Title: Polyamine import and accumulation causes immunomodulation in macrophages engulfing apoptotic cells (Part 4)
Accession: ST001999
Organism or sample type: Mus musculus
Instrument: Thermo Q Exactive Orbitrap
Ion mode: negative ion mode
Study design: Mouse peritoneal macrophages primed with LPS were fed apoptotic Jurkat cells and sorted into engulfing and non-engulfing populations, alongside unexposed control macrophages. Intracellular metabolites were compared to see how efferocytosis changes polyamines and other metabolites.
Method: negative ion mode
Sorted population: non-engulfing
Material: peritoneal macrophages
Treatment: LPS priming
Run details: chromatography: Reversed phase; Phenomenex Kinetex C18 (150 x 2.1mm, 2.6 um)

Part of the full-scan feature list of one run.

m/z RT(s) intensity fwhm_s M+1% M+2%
135.042 208 2.4e4 48 - -
196.026 208 2.0e4 6 - -
402.312 208 1.8e4 2 - -
99.007 208 1.8e4 9 - -
70.816 208 1.6e4 2 - -
210.041 208 1.6e4 7 - -
116.923 209 3.4e4 8 - -
116.931 209 2.7e4 13 - -
164.009 209 2.6e4 35 - -
174.049 209 1.8e4 22 - -
130.049 209 1.8e4 20 - -
197.082 209 1.5e4 4 - -
123.019 209 2.3e5 53 - -
121.003 209 1.8e5 41 - -
162.030 209 8.9e4 52 - -
175.025 209 7.8e4 32 - -
145.998 209 6.9e4 32 - -
123.038 209 5.9e4 48 - -
185.046 209 5.4e4 45 - -
227.104 209 5.2e4 94 - -
135.038 209 5.1e4 60 - -
183.030 209 4.5e4 23 - -
167.020 209 3.3e4 32 - -
92.013 209 2.8e4 43 - -
156.006 209 2.6e4 15 - -
162.049 209 2.3e4 13 - -
239.068 209 2.2e4 45 - -
188.020 209 2.1e4 6 - -
230.104 209 2.1e4 16 - -
225.052 209 2.0e4 4 - -
154.027 209 1.9e4 4 - -
114.029 209 1.8e4 20 - -
185.009 209 1.8e4 4 - -
194.046 209 1.7e4 5 - -
172.014 209 1.6e4 2 - -
110.011 209 1.6e4 3 - -
185.065 209 1.5e4 2 - -
195.042 209 1.4e4 3 - -
197.057 210 5.0e4 41 - -
172.025 210 4.5e4 17 - -
110.998 210 1.5e4 8 - -
214.084 211 1.4e4 4 - -
68.994 211 1.4e4 3 - -
142.025 211 2.5e4 17 - -
376.296 212 1.5e4 2 - -
158.059 212 1.5e4 2 - -
94.924 212 2.5e4 11 - -
167.056 212 1.7e4 5 - -
305.127 212 1.7e4 5 - -
132.032 212 1.3e4 3 - -
197.046 212 2.0e4 31 - -
67.000 212 1.9e4 20 - -
112.022 212 1.4e4 3 - -
108.046 213 3.5e4 4 - -
255.099 213 2.8e4 54 - -
104.011 213 2.7e4 44 - -
190.061 213 1.8e4 4 - -
235.073 214 1.8e4 4 - -
191.020 214 1.7e4 10 - -
170.010 214 3.0e4 23 - -
129.019 214 2.6e4 32 - -
120.027 214 2.0e4 11 - -
165.019 214 1.6e4 3 - -
116.923 214 3.5e4 6 - -
199.037 214 1.5e4 4 - -
169.038 214 1.4e4 5 - -
168.999 215 2.7e4 36 - -
256.095 215 1.9e4 7 - -
210.041 215 1.7e4 6 - -
158.022 215 1.7e4 5 - -
116.001 215 1.7e4 11 - -
150.041 215 1.6e4 10 - -
226.084 215 5.8e4 53 - -
152.009 215 3.7e4 40 - -
142.024 215 2.3e4 2 - -
201.052 215 1.6e4 9 - -
185.065 215 1.5e4 7 - -
176.009 215 1.5e4 3 - -
172.014 215 1.7e4 6 - -
203.093 215 1.6e4 6 - -
270.110 215 1.6e4 4 - -
96.031 216 6.5e4 43 - -
160.033 216 2.4e4 33 - -
147.043 216 1.9e4 7 - -
282.110 216 1.5e4 4 - -
97.015 216 1.4e4 6 - -
132.006 216 4.9e4 35 - -
241.084 216 4.1e4 90 - -
109.022 216 4.0e4 46 - -
162.053 216 2.0e4 21 - -
170.035 216 1.7e4 3 - -
122.046 216 1.6e4 5 - -
176.065 216 1.3e4 3 - -
157.014 216 8.1e4 36 - -
145.038 216 3.9e4 45 - -
208.062 216 1.9e4 25 - -
156.065 216 1.4e4 4 - -
134.058 217 2.2e5 53 - -
184.062 217 1.6e5 90 - -
89.013 217 1.5e5 46 - -
170.046 217 1.2e5 45 - -
162.041 217 5.6e4 42 - -
132.030 217 5.3e4 38 - -
128.024 217 3.9e4 40 - -
119.007 217 3.8e4 35 - -
124.026 217 2.9e4 38 - -
147.006 217 2.3e4 18 - -
180.030 217 2.0e4 12 - -
140.001 217 1.8e4 4 - -
100.014 217 9.1e4 39 - -
124.998 217 8.8e4 52 - -
82.016 217 7.9e4 38 - -
83.995 217 6.5e4 41 - -
136.998 217 5.9e4 32 - -
144.043 217 5.7e4 8 - -
180.040 217 5.6e4 39 - -
158.010 217 4.6e4 31 - -
129.032 217 4.0e4 15 - -
91.012 217 3.9e4 36 - -
142.025 217 3.4e4 7 - -
167.035 217 3.3e4 36 - -
125.017 217 2.5e4 42 - -
305.126 217 2.0e4 8 - -
144.065 217 1.8e4 7 - -
96.044 217 1.6e4 9 - -
108.055 218 2.2e5 53 - -
76.986 218 4.6e4 53 - -
67.000 218 2.2e4 9 - -
196.025 218 1.9e4 4 - -
159.041 218 1.9e4 8 - -
253.095 218 1.9e4 11 - -
115.013 218 1.6e5 55 - -
160.025 218 3.5e4 35 - -
174.049 218 1.7e4 5 - -
102.008 219 1.4e5 33 - -
142.015 219 9.3e4 29 - -
158.035 219 9.2e4 45 - -
103.016 219 9.0e4 35 - -
174.041 219 7.9e4 43 - -
96.019 219 6.9e4 35 - -
137.993 219 6.8e4 41 - -
77.013 219 4.6e4 41 - -
154.024 219 4.3e4 25 - -
123.006 219 4.1e4 28 - -
140.024 219 3.9e4 28 - -
99.006 219 3.8e4 9 - -
105.032 219 3.7e4 14 - -
125.009 219 3.5e4 10 - -
187.025 219 3.3e4 22 - -
202.036 219 3.1e4 23 - -
137.022 219 2.9e4 21 - -
209.057 219 2.6e4 41 - -
226.092 219 2.4e4 52 - -
141.922 219 2.3e4 7 - -
178.025 219 2.2e4 28 - -
192.052 219 2.0e4 8 - -
195.041 219 1.6e4 2 - -
138.029 220 2.4e5 52 - -
133.998 220 2.2e5 36 - -
144.019 220 2.1e5 35 - -
136.014 220 1.9e5 44 - -
155.035 220 1.9e5 42 - -
123.030 220 1.8e5 50 - -
133.014 220 1.7e5 37 - -
109.998 220 1.5e5 42 - -
150.030 220 1.4e5 71 - -
99.990 220 1.3e5 44 - -
121.014 220 1.2e5 36 - -
163.025 220 1.1e5 41 - -
79.016 220 1.0e5 37 - -
211.073 220 1.0e5 53 - -
252.100 220 1.0e5 58 - -
101.982 220 8.5e4 41 - -
160.014 220 7.4e4 33 - -
116.923 220 7.2e4 3 - -
186.041 220 7.1e4 44 - -
165.041 220 6.8e4 61 - -
171.030 220 6.8e4 41 - -
161.009 220 6.2e4 36 - -
223.073 220 5.7e4 52 - -
149.009 220 5.4e4 28 - -
128.011 220 5.4e4 28 - -
144.030 220 5.0e4 29 - -
105.008 220 4.8e4 36 - -
139.014 220 4.6e4 29 - -
139.025 220 3.9e4 32 - -
190.036 220 3.1e4 15 - -
125.993 220 3.0e4 43 - -
199.062 220 2.9e4 32 - -
217.853 220 2.7e4 7 - -
179.020 220 2.6e4 33 - -
159.999 220 2.3e4 35 - -
171.041 220 2.1e4 5 - -
188.020 220 2.0e4 7 - -
224.068 220 1.9e4 15 - -
67.012 220 1.5e4 7 - -
143.035 220 2.4e5 52 - -
213.089 220 2.2e5 53 12 -
106.043 220 1.8e5 10 - -
135.019 220 1.5e5 56 - -
177.041 220 7.0e4 56 - -
151.025 220 6.2e4 42 - -
198.041 220 4.5e4 38 - -
166.015 220 4.4e4 5 - -
117.008 220 4.3e4 36 - -
166.025 220 4.2e4 32 - -
181.051 220 3.8e4 41 - -
81.008 220 3.7e4 32 - -
147.019 220 3.2e4 31 - -
173.009 220 3.1e4 28 - -
147.038 220 2.4e4 50 - -
293.126 220 2.1e4 47 - -
193.036 220 2.0e4 8 - -
191.020 220 1.9e4 4 - -
176.009 220 1.9e4 4 - -
147.043 220 1.8e4 6 - -
257.115 220 1.5e4 3 - -
185.057 220 4.3e4 50 - -
156.019 220 2.5e4 35 - -
105.019 221 3.4e4 8 - -
251.104 221 2.4e4 53 - -
135.062 221 2.0e4 3 - -
119.047 221 1.2e5 51 - -
106.046 221 4.1e4 5 - -
168.030 221 4.0e4 31 - -
279.111 221 3.7e4 44 - -
133.003 221 3.6e4 32 - -
148.025 221 2.4e4 39 - -
121.027 222 2.4e5 50 - -
132.038 222 1.2e5 48 - -
98.011 222 1.0e5 39 - -
182.046 222 8.7e4 46 - -
119.043 222 5.3e4 92 - -
117.027 222 4.7e4 40 - -
214.036 222 2.2e4 5 - -
112.026 222 1.6e4 4 - -
173.046 222 1.6e5 71 - -
114.008 222 8.4e4 9 - -
200.057 222 7.3e4 60 - -
140.009 222 6.2e4 45 - -
184.025 222 3.6e4 13 - -
172.050 222 2.7e4 53 - -
133.027 222 2.7e4 36 - -
188.057 222 1.2e5 91 - -
148.014 222 9.2e4 36 - -
169.051 222 8.5e4 53 - -
156.030 222 7.7e4 38 - -
169.014 222 4.7e4 21 - -
215.068 222 3.5e4 48 - -
145.027 222 3.3e4 22 - -
148.033 222 2.5e4 36 - -
160.038 222 2.1e4 26 - -
176.020 222 1.8e4 3 - -
210.042 222 1.8e4 3 - -
161.046 223 2.4e5 59 7 -
212.057 223 3.6e4 45 - -
153.029 223 3.5e4 55 - -
109.014 223 3.4e4 43 - -
182.949 223 3.4e4 10 - -
106.070 223 2.9e4 7 - -
106.027 223 2.5e4 9 - -
106.009 223 2.5e4 9 - -
224.068 223 2.1e4 2 - -
199.073 223 9.1e4 53 - -
196.062 223 7.8e4 57 - -
237.089 223 6.5e4 70 - -
99.924 223 6.1e4 9 - -
137.009 223 5.4e4 10 - -
189.041 223 4.7e4 52 - -
187.081 223 3.4e4 74 - -
256.846 223 3.1e4 9 - -
250.084 223 2.7e4 45 - -
205.965 223 2.6e4 11 - -
102.001 223 2.5e4 38 - -
291.111 223 2.3e4 52 - -
70.011 223 2.2e4 53 - -
239.068 223 1.7e4 6 - -
216.853 223 1.1e5 9 - -
125.927 223 2.2e4 10 - -
235.073 223 1.9e4 6 - -
257.115 224 1.9e4 1 - -
231.099 224 1.9e4 3 - -
214.109 224 1.6e4 9 - -
175.061 224 1.9e5 92 11 -
198.077 224 1.6e5 92 - -
80.024 224 1.4e5 93 - -
205.072 224 1.4e5 92 - -
135.066 224 1.2e5 94 - -
164.045 224 1.2e5 60 - -
191.056 224 1.1e5 3 - -
160.062 224 1.1e5 92 - -
84.019 224 1.0e5 3 - -
174.077 224 9.9e4 94 - -
200.093 224 9.8e4 94 - -
190.072 224 9.8e4 8 - -
188.093 224 9.0e4 43 - -
137.045 224 8.9e4 92 - -
202.072 224 8.6e4 92 - -
162.077 224 8.5e4 55 - -
99.924 224 7.9e4 3 - -
187.061 224 7.8e4 93 - -
214.073 224 7.4e4 90 - -
201.088 224 6.1e4 92 - -
212.093 224 5.7e4 94 - -
204.088 224 5.4e4 4 - -
229.084 224 5.4e4 71 - -
164.056 224 5.2e4 23 - -
216.088 224 4.9e4 94 - -
228.099 224 4.6e4 60 - -
84.020 224 4.2e4 90 - -
108.027 224 3.5e4 46 - -
228.088 224 3.5e4 7 - -
203.056 224 3.3e4 13 - -
232.083 224 3.1e4 6 - -
153.867 224 2.9e4 11 - -
217.083 224 2.9e4 4 - -
139.061 224 2.5e4 11 - -
282.110 224 2.4e4 3 - -
519.390 224 2.4e4 2 - -
141.922 224 2.3e4 2 - -
190.061 224 2.3e4 5 - -
206.067 224 2.2e4 92 - -
168.040 224 2.1e4 14 - -
167.056 224 1.8e4 3 - -
222.078 224 1.4e4 1 - -
138.066 225 2.4e5 2 - -
144.055 225 2.2e5 5 9 -
96.055 225 1.6e5 23 - -
146.071 225 1.6e5 2 - -
165.077 225 1.4e5 2 - -
161.082 225 1.4e5 7 - -
162.066 225 1.3e5 3 - -
177.077 225 1.3e5 3 - -
189.077 225 1.0e5 5 - -
98.034 225 9.9e4 60 - -
160.050 225 9.2e4 75 - -
94.040 225 9.1e4 23 - -
165.018 225 8.1e4 2 - -
185.082 225 7.1e4 5 - -
131.043 225 6.7e4 70 - -
210.078 225 6.5e4 86 - -
154.061 225 6.1e4 3 - -
183.067 225 5.8e4 94 - -
156.055 225 5.7e4 36 - -
112.050 225 5.6e4 2 - -
158.071 225 5.0e4 4 - -
191.093 225 3.6e4 2 - -
201.077 225 3.4e4 7 - -
180.077 225 3.1e4 27 - -
174.066 225 3.0e4 11 - -
129.044 225 2.7e4 14 - -
224.093 225 2.7e4 13 - -
218.104 225 2.6e4 7 - -
230.104 225 2.6e4 7 - -
155.864 225 2.4e4 2 - -
134.071 225 1.7e5 2 - -
67.029 225 1.7e5 57 - -
107.037 225 1.4e5 1 - -
81.044 225 1.0e5 24 - -
92.927 225 9.2e4 2 - -
174.886 225 6.6e4 3 - -
164.082 225 6.0e4 21 - -
94.924 225 5.7e4 2 - -
93.044 225 4.1e4 31 - -
533.406 225 3.7e4 2 - -
219.088 225 2.9e4 2 - -
152.082 225 2.5e4 28 - -
176.883 225 2.4e4 3 - -
96.044 225 2.1e4 4 - -
173.082 226 2.3e5 3 - -
102.955 226 1.5e5 2 - -
79.029 226 1.2e5 16 - -
130.956 226 5.9e4 2 - -
846.622 226 5.4e4 3 42 -
818.591 226 5.3e4 2 - -
788.545 226 4.8e4 3 - -
104.952 226 4.1e4 1 - -
480.309 226 2.8e4 4 - -
365.218 226 2.8e4 2 - -
196.971 226 2.1e5 2 - -
159.938 226 1.9e5 1 - -
187.097 226 1.8e5 1 - -
127.995 226 1.5e5 1 - -
144.922 226 1.4e5 1 - -
239.969 226 1.3e5 1 - -
122.071 226 1.3e5 2 - -
144.040 226 1.3e5 4 - -
203.939 226 1.0e5 1 - -
100.932 226 8.6e4 1 - -
156.943 226 8.5e4 1 - -
174.933 226 6.9e4 1 - -
343.994 226 6.2e4 2 - -
142.943 226 2.3e4 4 - -
149.943 226 2.2e5 2 - -
299.006 226 2.0e5 1 - -
180.956 226 1.6e5 1 - -
171.957 226 1.5e5 2 - -
167.876 226 1.5e5 1 - -
201.025 226 1.3e5 1 - -
146.907 226 1.2e5 1 - -
